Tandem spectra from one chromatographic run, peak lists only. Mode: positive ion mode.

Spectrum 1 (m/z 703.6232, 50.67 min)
694.920/100,
569.135/93,
695.703/60,
673.260/32,
356.068/25,
251.848/24,
399.866/22,
377.740/20,
651.732/19,
177.094/18,
221.119/18,
650.974/18,
385.392/17,
341.221/17,
265.156/17,
273.793/14,
229.752/13,
317.877/13,
570.071/13,
295.804/12,
333.727/12,
686.762/12

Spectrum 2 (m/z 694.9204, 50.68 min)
568.958/100,
673.290/42,
651.037/33,
273.834/32,
251.841/31,
221.181/30,
399.916/26,
265.272/24,
177.119/24,
377.808/23,
471.816/22,
679.600/20,
560.647/17,
508.558/17,
355.874/16,
355.239/16,
385.225/16,
429.181/14,
309.206/14,
207.755/14,
422.255/13,
333.865/12

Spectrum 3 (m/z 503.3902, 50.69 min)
133.123/100,
177.165/83,
415.283/62,
459.302/57,
265.240/41,
221.149/40,
309.326/40,
485.337/29,
353.239/25,
397.342/24,
371.380/16,
283.271/12,
416.317/12,
460.356/12,
327.232/10,
239.246/9,
441.323/8,
175.176/8,
219.130/7,
178.226/6,
223.276/6,
486.336/5

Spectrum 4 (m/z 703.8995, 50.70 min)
694.926/100,
695.684/49,
568.898/33,
569.658/26,
356.043/13,
673.271/13,
399.945/13,
221.221/12,
385.360/12,
378.071/11,
229.757/11,
686.240/11,
651.044/10,
651.767/9,
177.125/9,
341.358/8,
353.331/7,
265.292/7,
309.310/7,
421.952/6,
560.184/6,
674.224/5

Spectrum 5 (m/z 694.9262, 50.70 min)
569.080/100,
265.240/34,
221.181/34,
355.800/29,
309.326/28,
673.288/26,
229.867/26,
397.347/25,
651.282/24,
341.371/24,
273.732/22,
252.060/22,
377.800/18,
428.089/18,
399.865/17,
679.582/16,
295.841/15,
560.572/14,
422.178/13,
333.819/13,
640.524/12,
354.679/11

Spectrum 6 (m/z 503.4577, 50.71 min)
133.078/100,
177.140/78,
415.403/57,
459.412/57,
309.294/37,
221.104/34,
265.179/33,
397.393/29,
353.262/28,
485.408/21,
371.402/17,
460.457/13,
327.285/13,
283.316/13,
416.461/12,
175.207/11,
219.194/9,
134.163/9,
441.400/8,
239.235/6,
486.470/6,
223.275/6

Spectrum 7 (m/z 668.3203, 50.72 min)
659.013/100,
659.678/51,
547.148/41,
657.945/17,
364.025/11,
650.251/11,
637.152/11,
221.220/9,
251.864/8,
341.996/8,
649.208/8,
177.208/8,
651.340/7,
614.971/7,
265.278/6,
357.289/6,
548.156/6,
615.772/6,
385.694/6,
309.307/5,
407.798/5,
320.028/5

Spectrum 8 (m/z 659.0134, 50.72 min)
547.099/100,
341.921/47,
363.819/36,
357.386/29,
221.252/26,
265.115/24,
637.177/22,
538.172/21,
525.072/20,
251.739/19,
648.640/18,
177.181/15,
207.899/15,
317.686/14,
319.699/14,
427.915/13,
295.731/11,
635.584/10,
615.231/10,
407.716/9,
540.381/8,
274.333/7

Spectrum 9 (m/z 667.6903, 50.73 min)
659.305/100,
547.146/68,
658.633/50,
657.316/25,
363.971/21,
650.666/19,
615.279/18,
385.909/18,
251.804/17,
273.841/17,
357.294/14,
649.750/14,
648.714/14,
221.133/13,
229.808/12,
177.158/12,
265.204/11,
637.633/11,
313.342/10,
341.810/10,
636.962/10,
524.897/10

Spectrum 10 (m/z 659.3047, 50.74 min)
547.051/100,
636.922/31,
524.930/27,
363.668/26,
341.724/22,
385.830/19,
614.870/17,
648.493/17,
265.163/16,
251.794/16,
635.641/13,
177.158/13,
229.749/13,
397.362/13,
384.670/13,
353.229/13,
317.745/12,
407.775/12,
361.848/11,
606.163/10,
326.231/10,
502.965/10

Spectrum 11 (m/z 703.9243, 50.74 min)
694.972/100,
695.806/49,
569.069/47,
673.341/18,
570.026/15,
355.985/14,
221.210/13,
251.744/12,
385.208/12,
177.122/12,
377.736/11,
273.863/10,
341.135/10,
378.422/10,
265.217/9,
399.749/9,
651.717/8,
650.969/8,
560.490/8,
686.381/7,
309.296/7,
421.718/7

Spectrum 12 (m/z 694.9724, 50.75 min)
568.870/100,
679.493/97,
355.732/87,
569.553/72,
273.904/70,
673.198/69,
399.773/52,
229.763/52,
620.323/44,
651.055/44,
443.755/41,
309.357/41,
252.304/39,
385.423/37,
221.143/37,
377.759/34,
547.009/32,
525.010/31,
597.617/28,
333.899/25,
353.082/25,
552.624/25

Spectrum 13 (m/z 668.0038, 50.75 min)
659.130/100,
547.127/35,
657.902/14,
657.010/11,
341.991/11,
363.775/9,
221.235/8,
650.720/8,
273.976/8,
649.860/8,
229.839/7,
660.199/7,
177.169/7,
357.246/7,
648.775/6,
636.969/6,
615.038/6,
385.757/5,
265.213/5,
548.118/5,
313.207/5,
407.960/5

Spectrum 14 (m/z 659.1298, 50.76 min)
547.048/100,
524.823/36,
636.924/29,
363.907/24,
341.750/21,
313.199/17,
647.981/16,
614.892/15,
295.687/15,
538.548/13,
273.859/12,
319.971/12,
386.318/12,
357.251/11,
449.711/10,
309.333/9,
318.963/9,
525.623/9,
353.303/8,
311.307/8,
463.174/8,
243.206/7

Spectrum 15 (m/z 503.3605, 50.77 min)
177.229/100,
415.240/78,
459.257/74,
221.174/56,
309.284/54,
265.255/40,
353.187/38,
485.165/31,
397.354/23,
283.268/18,
460.288/17,
371.306/16,
327.347/16,
416.387/12,
175.196/11,
239.210/10,
267.290/10,
134.104/9,
441.393/9,
398.312/8,
486.447/7,
131.155/6

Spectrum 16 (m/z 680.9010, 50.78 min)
663.523/100,
672.195/38,
664.545/19,
546.899/15,
671.119/13,
547.626/10,
673.099/7,
221.124/5,
251.757/5,
628.289/4,
398.936/4,
650.830/4,
670.008/4,
538.234/3,
177.157/3,
355.050/3,
649.934/3,
661.553/3,
356.023/3,
265.207/3,
678.384/3,
629.282/3

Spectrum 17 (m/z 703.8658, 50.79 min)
695.260/100,
569.137/45,
694.390/16,
355.973/14,
673.149/12,
221.135/10,
377.834/10,
696.349/10,
385.351/10,
399.933/10,
650.941/9,
229.844/9,
421.844/9,
177.180/9,
570.028/9,
273.940/8,
341.323/7,
651.548/7,
353.192/6,
309.218/6,
317.785/5,
687.269/5

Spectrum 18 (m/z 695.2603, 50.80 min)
568.999/100,
251.731/46,
673.379/44,
377.843/39,
355.846/36,
679.578/32,
273.774/30,
651.046/27,
229.823/26,
385.400/26,
399.943/24,
221.198/24,
569.831/20,
265.183/19,
333.785/17,
341.136/17,
515.748/17,
397.377/17,
295.828/16,
207.815/15,
640.426/15,
559.803/14

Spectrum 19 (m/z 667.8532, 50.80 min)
659.304/100,
547.131/48,
658.349/30,
657.216/23,
649.808/12,
251.814/11,
341.961/10,
363.966/10,
650.676/10,
648.865/9,
615.064/9,
357.265/9,
265.243/8,
273.973/8,
408.032/8,
295.839/8,
385.827/7,
229.826/7,
636.934/7,
313.293/7,
309.291/6,
524.828/6

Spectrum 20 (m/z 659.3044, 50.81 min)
546.831/100,
524.926/100,
363.715/86,
341.886/68,
547.531/64,
251.731/52,
615.205/49,
385.946/46,
320.070/43,
357.073/38,
648.952/33,
221.178/31,
362.250/30,
265.224/29,
295.801/27,
637.450/26,
243.233/26,
309.152/25,
407.799/24,
459.331/23,
649.938/21,
383.994/19

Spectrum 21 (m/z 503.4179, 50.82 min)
133.138/100,
177.093/82,
459.379/58,
415.361/48,
309.234/46,
265.171/39,
221.108/34,
353.294/28,
397.279/27,
485.354/19,
460.417/17,
371.331/14,
283.261/12,
175.207/10,
327.172/10,
416.429/10,
219.158/7,
239.198/7,
310.252/7,
223.188/7,
441.275/6,
178.192/6

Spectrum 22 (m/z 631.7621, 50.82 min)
614.255/100,
406.420/41,
604.891/34,
605.795/33,
615.210/25,
249.202/19,
613.404/9,
611.960/8,
235.215/6,
623.044/6,
620.857/5,
622.236/5,
481.209/4,
612.600/4,
525.037/3,
583.062/3,
629.562/3,
592.056/3,
541.855/2,
561.076/2

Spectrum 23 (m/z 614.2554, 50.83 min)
481.043/100,
605.011/29,
311.385/19,
177.077/16,
355.234/16,
340.783/16,
591.899/14,
353.362/14,
399.263/12,
251.938/12,
362.955/12,
230.019/11,
443.317/11,
273.737/10,
595.554/10,
605.668/10,
221.169/10,
603.889/10,
569.964/9,
295.753/9,
472.462/9,
309.285/8

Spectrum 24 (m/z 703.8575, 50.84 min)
695.310/100,
568.951/28,
569.620/20,
356.028/15,
694.250/14,
651.323/12,
251.901/12,
378.060/11,
221.265/11,
686.150/9,
421.971/9,
177.184/9,
385.330/9,
273.834/8,
341.325/7,
672.917/7,
399.766/6,
265.200/6,
333.910/5,
652.296/5,
673.755/5,
229.755/4

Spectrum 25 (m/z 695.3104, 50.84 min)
568.904/100,
672.977/34,
679.544/28,
273.855/21,
353.331/19,
295.742/17,
517.149/17,
355.740/17,
251.792/17,
569.693/17,
385.439/17,
378.075/17,
400.055/16,
309.315/15,
652.621/15,
651.084/14,
361.697/12,
443.685/12,
641.957/11,
525.032/10,
177.142/9,
229.813/9

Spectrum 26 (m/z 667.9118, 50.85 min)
659.122/100,
547.121/31,
657.826/26,
650.313/16,
656.986/16,
363.937/13,
341.990/12,
273.909/10,
649.243/10,
615.012/9,
251.840/8,
636.990/8,
385.791/8,
407.728/8,
660.088/8,
177.200/7,
295.726/7,
221.182/7,
524.816/7,
357.220/7,
265.218/6,
548.086/6

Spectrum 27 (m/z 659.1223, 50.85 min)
547.124/100,
525.150/45,
251.944/40,
265.217/36,
648.464/35,
362.258/31,
614.665/28,
386.038/20,
341.903/18,
353.176/18,
313.334/17,
273.962/16,
615.525/16,
548.010/16,
295.781/15,
133.140/14,
317.671/14,
515.925/14,
529.355/13,
383.994/13,
635.489/12,
613.034/12

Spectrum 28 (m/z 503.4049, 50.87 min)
415.319/100,
177.156/96,
459.332/72,
265.121/67,
221.233/63,
309.253/57,
397.279/49,
485.433/32,
353.310/30,
460.373/24,
371.368/22,
441.354/21,
416.352/20,
283.284/18,
327.329/16,
175.185/16,
239.165/14,
222.162/8,
310.258/8,
267.321/7,
486.464/7,
219.089/7

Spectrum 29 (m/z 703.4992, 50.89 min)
695.216/100,
568.891/41,
694.259/36,
569.644/34,
355.972/22,
378.043/20,
251.805/16,
273.829/16,
385.383/14,
221.200/14,
672.921/14,
651.206/13,
399.760/13,
341.299/12,
265.313/10,
687.125/10,
652.320/9,
309.343/9,
686.061/9,
317.948/9,
421.999/9,
295.715/8

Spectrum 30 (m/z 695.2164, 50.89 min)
568.885/100,
673.041/68,
569.554/54,
355.848/42,
177.150/40,
251.777/36,
229.813/35,
679.354/32,
377.856/30,
221.134/28,
421.883/25,
265.146/24,
341.382/22,
295.895/17,
508.560/17,
570.162/16,
309.299/16,
560.504/16,
494.007/15,
552.523/15,
282.163/14,
462.860/13

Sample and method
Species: Halalkaliarchaeum desulfuricum
Instrument: LTQ XL
Setting: hypersaline lake isolate
Material: archaeal biomass lipid extract
Dataset: Lipidome of archaea From Hypersaline Lakes2
